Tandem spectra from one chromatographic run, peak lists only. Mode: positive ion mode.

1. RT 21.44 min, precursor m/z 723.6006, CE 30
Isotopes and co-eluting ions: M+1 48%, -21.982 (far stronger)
mz <- c(723.5992, 495.2640, 59.0609, 701.1741, 93.0370, 57.0706, 647.2612, 603.5949, 83.0609, 95.0860, 176.0162, 58.9028, 88.9297, 92.9396, 361.8717)
intensity <- c(1.00, 0.03, 0.03, 0.03, 0.02, 0.02, 0.02, 0.02, 0.02, 0.01, 0.01, 0.01, 0.01, 0.01, 0.01)

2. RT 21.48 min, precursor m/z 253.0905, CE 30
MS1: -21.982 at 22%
mz <- c(253.0902, 121.9658, 211.0971, 101.9853, 65.9348, 229.2199)
intensity <- c(1.00, 0.05, 0.04, 0.04, 0.04, 0.04)

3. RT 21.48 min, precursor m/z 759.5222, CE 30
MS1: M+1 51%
mz <- c(97.0763, 59.0610, 210.0840, 69.0454, 74.0970, 93.0371, 81.0704, 69.0705, 71.0861, 95.0858, 57.0706, 97.1016, 75.0266, 111.1171)
intensity <- c(1.00, 0.47, 0.23, 0.05, 0.04, 0.04, 0.04, 0.04, 0.03, 0.03, 0.03, 0.03, 0.03, 0.02)

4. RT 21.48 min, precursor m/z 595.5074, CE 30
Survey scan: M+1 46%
mz <- c(595.5106, 69.0453, 93.0371, 75.0265, 71.0861, 89.9164, 95.0858, 109.1014, 67.0549, 537.7870, 57.0705, 492.7921, 71.9184, 478.3242, 81.0704, 328.7728, 345.2215, 105.0889)
intensity <- c(1.00, 0.29, 0.18, 0.14, 0.13, 0.12, 0.12, 0.11, 0.11, 0.11, 0.10, 0.10, 0.10, 0.09, 0.09, 0.09, 0.09, 0.08)

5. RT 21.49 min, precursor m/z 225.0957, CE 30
mz <- c(225.0952, 111.0530, 137.0320, 109.1011, 210.1889, 132.0640, 112.0704, 98.9844, 51.0633, 51.9819)
intensity <- c(1.00, 0.12, 0.08, 0.06, 0.06, 0.06, 0.05, 0.05, 0.05, 0.05)

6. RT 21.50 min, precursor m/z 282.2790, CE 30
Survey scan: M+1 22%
mz <- c(212.7955, 212.8108, 214.2667, 282.2788, 97.1015, 212.8215, 247.2413, 112.0968, 178.0414, 213.0313, 204.1170, 58.0018, 182.9122, 85.9888)
intensity <- c(1.00, 0.91, 0.59, 0.57, 0.46, 0.36, 0.30, 0.29, 0.29, 0.28, 0.27, 0.27, 0.26, 0.25)

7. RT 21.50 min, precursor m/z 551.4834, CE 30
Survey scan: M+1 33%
mz <- c(95.0858, 75.0265, 93.0368, 71.0860, 81.0703, 83.0859, 57.0705, 97.1015, 551.4841, 109.1011, 69.0703, 85.1017, 67.0547, 286.2100, 216.1805, 138.0406, 58.0295)
intensity <- c(1.00, 0.99, 0.93, 0.79, 0.75, 0.66, 0.58, 0.54, 0.54, 0.53, 0.53, 0.51, 0.43, 0.31, 0.30, 0.29, 0.26)

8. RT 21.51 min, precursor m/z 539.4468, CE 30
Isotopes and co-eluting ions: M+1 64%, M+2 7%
mz <- c(539.4449, 57.0705, 95.0857, 93.0371, 85.1015, 71.0860, 528.0576, 187.7762, 500.9828, 388.1098, 75.0266, 89.9298, 75.0466, 92.1205, 288.3498, 98.0056, 393.8547, 67.9639, 161.8407, 97.1015)
intensity <- c(1.00, 0.21, 0.12, 0.12, 0.12, 0.11, 0.09, 0.09, 0.09, 0.08, 0.08, 0.08, 0.08, 0.07, 0.07, 0.07, 0.07, 0.07, 0.07, 0.06)

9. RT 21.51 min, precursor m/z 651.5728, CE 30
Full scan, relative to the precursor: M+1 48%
mz <- c(651.5710, 69.0453, 93.0371, 97.1016, 69.0705, 75.0266, 149.0446, 167.0554, 135.9829, 67.0548, 97.0764, 146.1034, 57.0705, 180.2043, 533.6321, 81.0704, 530.4451, 52.0057)
intensity <- c(1.00, 0.45, 0.44, 0.39, 0.38, 0.38, 0.34, 0.33, 0.31, 0.30, 0.28, 0.28, 0.26, 0.26, 0.25, 0.24, 0.24, 0.22)

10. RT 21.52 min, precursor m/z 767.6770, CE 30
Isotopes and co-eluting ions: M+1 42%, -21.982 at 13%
mz <- c(83.0608, 211.1994, 386.3410, 384.3255, 211.1896, 211.2122, 57.0705, 211.1925, 95.0857, 111.0918)
intensity <- c(1.00, 0.11, 0.07, 0.03, 0.03, 0.02, 0.02, 0.02, 0.02, 0.02)

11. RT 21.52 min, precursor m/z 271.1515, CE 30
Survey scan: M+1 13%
mz <- c(271.1510, 95.0859, 175.1478, 229.1048, 109.1013, 167.1037, 81.0702, 193.1582, 83.0860, 133.1009, 97.1018, 202.8910, 79.9765, 171.9012, 119.8710, 146.9727, 52.0314)
intensity <- c(1.00, 0.16, 0.14, 0.13, 0.08, 0.08, 0.07, 0.07, 0.06, 0.05, 0.05, 0.05, 0.05, 0.04, 0.04, 0.04, 0.04)

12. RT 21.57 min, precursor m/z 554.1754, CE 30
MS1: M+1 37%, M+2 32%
mz <- c(355.0691, 223.0633, 93.0371, 299.0610, 81.0704, 87.0447, 191.8402, 391.0505, 76.8713, 105.0184, 138.8567, 139.1073, 139.0958)
intensity <- c(1.00, 0.55, 0.38, 0.37, 0.36, 0.29, 0.29, 0.29, 0.28, 0.27, 0.27, 0.27, 0.26)

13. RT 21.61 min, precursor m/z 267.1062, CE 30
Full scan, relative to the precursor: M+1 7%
mz <- c(267.1059, 249.0952, 222.1286, 62.0533, 95.0856, 189.1363, 95.0766)
intensity <- c(1.00, 0.10, 0.03, 0.03, 0.03, 0.03, 0.03)

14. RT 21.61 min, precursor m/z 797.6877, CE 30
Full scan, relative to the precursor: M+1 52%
mz <- c(97.0763, 57.0705, 95.0858, 69.0705, 109.1015)
intensity <- c(1.00, 0.03, 0.03, 0.02, 0.02)

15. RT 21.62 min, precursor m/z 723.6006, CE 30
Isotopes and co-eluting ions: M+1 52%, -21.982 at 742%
mz <- c(723.5994, 495.2646, 551.3266, 75.0264, 95.0859, 93.0370, 83.0609, 167.0554, 59.0610, 487.2321, 63.9027, 497.3686, 81.0703, 274.2412, 93.9296, 110.0868, 67.0548, 328.1305, 193.0527, 190.1465, 183.9070, 333.2014, 58.9558)
intensity <- c(1.00, 0.03, 0.02, 0.02, 0.02, 0.02, 0.01, 0.01, 0.01, 0.01, 0.01, 0.01, 0.01, 0.01, 0.01, 0.01, 0.01, 0.01, 0.01, 0.01, 0.01, 0.01, 0.01)

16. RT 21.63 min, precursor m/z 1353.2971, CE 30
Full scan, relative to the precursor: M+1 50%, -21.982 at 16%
mz <- c(95.0859, 97.1017, 397.3814, 709.6884, 161.1325, 398.3871, 239.0940, 135.1167, 600.6448, 167.0552, 709.6093, 702.9238, 369.3512, 147.1164, 443.0107, 111.1169, 299.0637, 431.7172, 187.1490, 188.0017)
intensity <- c(1.00, 0.81, 0.77, 0.67, 0.66, 0.66, 0.56, 0.54, 0.53, 0.49, 0.47, 0.47, 0.46, 0.46, 0.43, 0.41, 0.40, 0.40, 0.39, 0.35)

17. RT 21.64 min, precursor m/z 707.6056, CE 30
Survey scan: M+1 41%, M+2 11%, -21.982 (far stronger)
mz <- c(707.6021, 93.0370, 97.1015, 83.0860, 109.1011, 57.0705, 700.4131, 111.1174, 75.0265, 69.0704, 167.0552, 103.0098, 143.8399, 123.0472, 85.1015, 575.4517, 214.9388, 57.0589, 52.9903, 148.0074)
intensity <- c(1.00, 0.14, 0.12, 0.12, 0.10, 0.09, 0.08, 0.07, 0.07, 0.07, 0.07, 0.06, 0.06, 0.06, 0.06, 0.06, 0.06, 0.05, 0.05, 0.05)

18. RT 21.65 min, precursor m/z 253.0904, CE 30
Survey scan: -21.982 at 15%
mz <- c(253.0900, 121.9660, 169.0345, 64.0655, 65.9940, 91.0330)
intensity <- c(1.00, 0.12, 0.08, 0.06, 0.05, 0.05)

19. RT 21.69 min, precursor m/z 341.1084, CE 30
mz <- c(299.0609, 281.0506, 95.0859, 144.9496)
intensity <- c(1.00, 0.14, 0.11, 0.06)

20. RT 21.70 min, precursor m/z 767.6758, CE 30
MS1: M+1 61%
mz <- c(83.0608, 210.1411, 210.1284, 386.3413, 69.0704, 384.3278, 83.0859, 57.0704, 109.1014, 95.0860, 479.5297, 727.8510, 438.4816, 126.1069, 227.2334, 85.1017, 113.9519, 649.5305, 699.4324, 364.6962, 53.9800, 87.8900, 161.8517)
intensity <- c(1.00, 0.20, 0.19, 0.07, 0.05, 0.04, 0.04, 0.04, 0.04, 0.03, 0.03, 0.03, 0.03, 0.03, 0.03, 0.03, 0.03, 0.03, 0.03, 0.02, 0.02, 0.02, 0.02)

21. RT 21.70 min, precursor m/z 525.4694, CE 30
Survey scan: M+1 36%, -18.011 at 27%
mz <- c(93.0370, 95.0859, 97.1015, 83.0859, 81.0704, 57.0705, 69.0705, 71.0860, 465.4679, 75.0266, 67.0548, 85.1016, 109.1014, 232.9454, 398.8622, 137.0642, 252.2345)
intensity <- c(1.00, 0.95, 0.86, 0.73, 0.69, 0.68, 0.62, 0.58, 0.53, 0.51, 0.47, 0.45, 0.43, 0.37, 0.36, 0.34, 0.33)

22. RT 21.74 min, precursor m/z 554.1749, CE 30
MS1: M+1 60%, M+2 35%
mz <- c(212.9903, 355.0687, 91.0577, 285.0094, 223.0634, 93.0369, 73.0472, 57.0705, 75.0265, 537.5021, 299.0605, 490.5379, 258.1757, 208.2529, 527.1099, 299.1575, 230.2335, 221.1006, 139.8419, 93.8614, 110.0946, 380.2042, 91.0300, 471.0167, 89.8870)
intensity <- c(1.00, 0.50, 0.43, 0.42, 0.38, 0.35, 0.28, 0.26, 0.22, 0.18, 0.18, 0.17, 0.17, 0.17, 0.16, 0.15, 0.15, 0.15, 0.15, 0.15, 0.15, 0.15, 0.14, 0.14, 0.13)

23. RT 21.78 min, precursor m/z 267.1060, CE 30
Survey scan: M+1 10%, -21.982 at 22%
mz <- c(267.1056, 211.7699, 211.7828, 249.0950, 222.1291, 74.9154, 76.9780)
intensity <- c(1.00, 0.16, 0.11, 0.10, 0.05, 0.03, 0.03)

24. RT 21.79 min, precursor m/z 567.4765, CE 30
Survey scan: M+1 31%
mz <- c(567.4782, 69.0452, 93.0369, 75.0265, 57.0705, 95.0857, 71.0860, 85.1015, 97.1013, 111.1169, 81.0701, 109.1011, 142.0730, 145.0901, 145.1201, 150.9806, 80.0760)
intensity <- c(1.00, 0.23, 0.22, 0.20, 0.17, 0.15, 0.15, 0.14, 0.13, 0.12, 0.09, 0.09, 0.07, 0.06, 0.06, 0.06, 0.06)

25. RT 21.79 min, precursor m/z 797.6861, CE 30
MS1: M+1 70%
mz <- c(97.0763, 81.0703, 701.1719, 57.0705, 71.0860, 69.0704)
intensity <- c(1.00, 0.03, 0.03, 0.03, 0.03, 0.02)

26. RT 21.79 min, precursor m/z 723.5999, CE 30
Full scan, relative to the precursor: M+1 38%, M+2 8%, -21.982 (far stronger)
mz <- c(723.5993, 495.2653, 703.2733, 57.0704, 59.0610, 93.0369, 689.9831, 667.4297, 83.0609, 427.2333, 517.8573, 127.0984, 169.8768, 67.0547)
intensity <- c(1.00, 0.05, 0.03, 0.03, 0.03, 0.02, 0.02, 0.02, 0.02, 0.02, 0.02, 0.01, 0.01, 0.01)

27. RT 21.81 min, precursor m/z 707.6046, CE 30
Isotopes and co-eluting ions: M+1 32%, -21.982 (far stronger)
mz <- c(707.6002, 93.0370, 57.0706, 75.0266, 97.1014, 83.0860, 95.0858, 699.1876, 71.0860, 85.1017, 69.0704, 366.2601, 394.9829, 85.9955, 500.2873, 592.0826, 69.0453, 109.1012, 143.9597, 161.9258)
intensity <- c(1.00, 0.14, 0.13, 0.13, 0.12, 0.12, 0.11, 0.11, 0.11, 0.09, 0.07, 0.07, 0.07, 0.06, 0.06, 0.06, 0.06, 0.06, 0.06, 0.06)

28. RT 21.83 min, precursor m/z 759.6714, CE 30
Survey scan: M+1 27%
mz <- c(59.0610, 97.0763, 69.0453, 95.0859, 97.1016, 75.0266, 143.0634, 85.1015, 93.0369, 81.0704, 384.3251, 69.0704)
intensity <- c(1.00, 0.73, 0.06, 0.05, 0.05, 0.05, 0.04, 0.03, 0.03, 0.03, 0.03, 0.02)

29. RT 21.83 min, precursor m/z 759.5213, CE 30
mz <- c(59.0610, 97.0763, 210.0858, 69.0453, 143.0635, 75.0266, 93.0371, 97.1014, 95.0858, 81.0704)
intensity <- c(1.00, 0.66, 0.23, 0.04, 0.04, 0.03, 0.03, 0.03, 0.02, 0.02)

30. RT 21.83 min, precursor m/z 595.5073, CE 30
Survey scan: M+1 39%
mz <- c(595.5112, 75.0266, 69.0453, 93.0369, 95.0859, 71.0860, 97.1016, 83.0859, 69.0704, 109.1011, 57.0705, 85.1015, 167.0557, 111.1169, 308.8933, 158.0215, 136.0882, 421.8239, 259.7215, 513.7089, 62.0786)
intensity <- c(1.00, 0.29, 0.26, 0.25, 0.20, 0.16, 0.15, 0.15, 0.14, 0.14, 0.13, 0.11, 0.11, 0.10, 0.10, 0.10, 0.10, 0.09, 0.09, 0.09, 0.08)

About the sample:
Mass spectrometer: Thermo Q Exactive HF-X Orbitrap
Preparation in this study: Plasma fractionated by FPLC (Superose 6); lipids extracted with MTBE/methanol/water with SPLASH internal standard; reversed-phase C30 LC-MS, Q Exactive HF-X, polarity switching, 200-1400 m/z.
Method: reversed phase C30, polarity switching
Run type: pooled QC
Sample: material: Blood (plasma); chromatography: Reversed phase; Thermo Accucore C30 (150 x 2.1 mm, 2.6 µm); sec fraction: QC Pool
Study: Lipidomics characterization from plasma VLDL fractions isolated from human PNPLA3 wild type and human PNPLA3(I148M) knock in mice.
